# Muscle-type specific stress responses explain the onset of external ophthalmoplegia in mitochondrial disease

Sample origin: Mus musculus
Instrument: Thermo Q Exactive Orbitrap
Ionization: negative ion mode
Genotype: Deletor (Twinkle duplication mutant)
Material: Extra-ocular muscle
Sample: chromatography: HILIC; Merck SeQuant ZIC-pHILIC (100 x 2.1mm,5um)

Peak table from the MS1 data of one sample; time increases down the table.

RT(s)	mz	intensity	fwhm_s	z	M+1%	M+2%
3	116.929	5.0e5	8	-	-	-
6	61.006	4.3e6	6	-	-	-
14	60.955	2.3e5	26	-	-	-
15	89.025	4.8e6	17	-	-	-
16	169.098	2.6e5	23	-	-	-
16	115.040	2.3e5	17	-	-	-
21	87.045	2.4e5	41	-	-	-
22	60.997	2.2e6	5	-	-	-
22	116.072	2.5e5	17	-	-	-
31	60.988	2.7e6	5	-	-	-
31	60.010	3.4e5	13	-	-	-
31	121.041	2.6e5	31	-	-	-
34	80.965	4.7e5	88	-	-	-
37	75.009	2.6e5	43	-	-	-
39	60.988	1.6e6	6	-	-	-
39	60.998	1.2e6	7	-	-	-
43	116.929	2.2e5	18	-	-	-
44	171.139	1.6e5	12	-	-	-
46	115.040	2.1e5	24	-	-	-
49	102.056	2.2e5	20	-	-	-
55	129.092	2.4e5	20	-	-	-
56	61.006	2.5e6	12	-	-	-
56	60.988	2.1e6	11	-	-	-
57	60.981	4.5e6	4	-	-	-
58	89.025	4.6e6	81	-	-	-
63	90.028	1.9e5	10	-	-	-
63	91.649	1.7e5	27	-	-	-
68	60.998	1.8e6	13	-	-	-
68	213.079	3.7e5	11	-	-	-
73	62.013	3.1e5	87	-	-	-
74	59.997	3.4e5	30	-	-	-
76	129.092	2.7e5	12	-	-	-
81	60.998	2.5e6	6	-	-	-
83	60.995	5.1e6	7	-	-	-
86	60.010	8.1e5	7	-	-	-
88	90.028	1.9e5	10	-	-	-
92	156.013	2.4e5	22	-	-	-
97	115.040	2.3e5	6	-	-	-
98	116.929	1.7e5	10	-	-	-
101	60.981	5.3e6	10	-	-	-
101	91.040	3.8e5	115	-	-	-
101	60.022	2.6e5	14	-	-	-
104	61.006	3.9e6	5	-	-	-
108	60.943	5.3e5	36	-	-	-
114	60.997	1.5e6	20	-	-	-
116	60.988	1.8e6	6	-	-	-
117	60.981	2.8e6	5	-	-	-
119	61.006	5.6e6	5	-	-	-
122	84.009	6.9e5	8	-	-	-
125	283.390	1.8e6	22	-	-	-
125	339.200	1.5e6	19	-	-	-
125	398.234	6.6e5	8	-	-	-
126	297.280	4.0e6	14	-	-	-
126	325.185	2.4e6	13	-	-	-
126	337.312	1.4e6	9	-	-	-
126	473.282	1.3e6	12	-	-	-
127	327.233	3.2e6	14	-	-	-
127	70.818	1.0e6	15	-	-	-
127	77.384	5.0e5	9	-	-	-
129	567.537	2.8e6	12	1	49	-
129	282.252	2.0e6	19	-	-	-
129	311.259	1.5e6	15	-	-	-
129	91.648	5.4e5	19	-	-	-
130	265.148	3.9e6	10	-	-	-
130	311.169	2.9e6	12	-	-	-
130	328.237	1.4e6	7	-	-	-
130	295.265	1.4e6	9	-	-	-
130	351.187	8.7e5	7	-	-	-
130	77.272	7.4e5	10	-	-	-
131	283.281	3.9e6	14	-	-	-
131	63.809	3.2e6	13	-	-	-
131	285.244	3.1e6	15	-	-	-
131	409.311	2.6e6	8	1	35	-
131	275.202	2.4e6	12	-	-	-
131	525.488	2.1e6	10	-	-	-
131	77.272	1.1e6	12	-	-	-
132	277.181	3.1e6	10	-	-	-
132	325.275	2.1e6	12	-	-	-
132	319.228	1.6e6	14	-	-	-
132	277.218	1.4e6	12	-	-	-
132	327.291	1.2e6	14	-	-	-
132	333.220	9.6e5	7	-	-	-
132	129.056	9.0e5	13	-	-	-
132	56.832	7.2e5	9	-	-	-
133	255.122	5.4e6	10	-	-	-
133	253.218	4.2e6	15	-	-	-
133	255.215	4.1e6	13	-	-	-
133	283.228	3.3e6	10	-	-	-
133	295.228	3.1e6	12	-	-	-
133	255.197	3.0e6	12	-	-	-
133	483.442	2.8e6	8	-	-	-
133	239.129	2.2e6	10	-	-	-
133	255.275	1.9e6	13	-	-	-
133	283.135	1.3e6	9	-	-	-
133	220.147	1.2e6	13	-	-	-
133	279.163	1.1e6	13	-	-	-
133	277.144	1.1e6	6	-	-	-
133	165.041	9.1e5	15	-	-	-
134	311.223	4.2e6	14	1	23	-
134	255.255	3.2e6	8	-	-	-
